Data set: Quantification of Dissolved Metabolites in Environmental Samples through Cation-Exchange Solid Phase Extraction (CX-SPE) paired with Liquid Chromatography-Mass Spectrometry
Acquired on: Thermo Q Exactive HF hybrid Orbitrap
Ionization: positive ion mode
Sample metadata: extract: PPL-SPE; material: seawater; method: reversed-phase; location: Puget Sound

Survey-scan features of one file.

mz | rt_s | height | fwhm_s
195.138 | 330 | 1.8e5 | 4
258.207 | 330 | 1.1e5 | 3
281.139 | 330 | 8.9e4 | 62
151.112 | 331 | 1.2e5 | 5
181.086 | 331 | 8.4e4 | 4
360.202 | 331 | 3.0e5 | 3
215.128 | 331 | 2.7e5 | 3
332.171 | 331 | 2.0e5 | 3
105.034 | 331 | 1.0e5 | 3
133.101 | 331 | 9.5e4 | 3
237.110 | 331 | 8.0e4 | 3
260.186 | 332 | 2.8e5 | 3
256.155 | 332 | 6.7e4 | 5
167.576 | 332 | 1.0e5 | 4
284.186 | 332 | 7.3e4 | 8
251.125 | 333 | 3.5e5 | 3
229.144 | 333 | 2.8e5 | 3
165.128 | 333 | 2.8e5 | 3
155.107 | 333 | 1.8e5 | 7
246.170 | 333 | 1.4e5 | 3
147.117 | 333 | 1.1e5 | 3
428.250 | 333 | 1.1e5 | 3
323.149 | 333 | 8.1e4 | 118
367.176 | 333 | 9.0e4 | 101
193.123 | 333 | 2.9e5 | 4
386.218 | 333 | 6.8e4 | 50
347.149 | 334 | 6.7e4 | 97
271.154 | 335 | 2.4e5 | 3
223.133 | 335 | 1.6e5 | 4
207.138 | 335 | 7.0e4 | 6
253.144 | 335 | 6.7e4 | 9
288.181 | 335 | 2.5e5 | 4
293.136 | 335 | 1.0e5 | 3
290.196 | 335 | 7.3e4 | 7
209.117 | 336 | 1.2e5 | 3
296.141 | 336 | 7.1e4 | 2
229.144 | 337 | 3.1e5 | 3
258.149 | 337 | 1.1e5 | 74
275.205 | 337 | 9.9e4 | 3
251.125 | 338 | 2.9e5 | 4
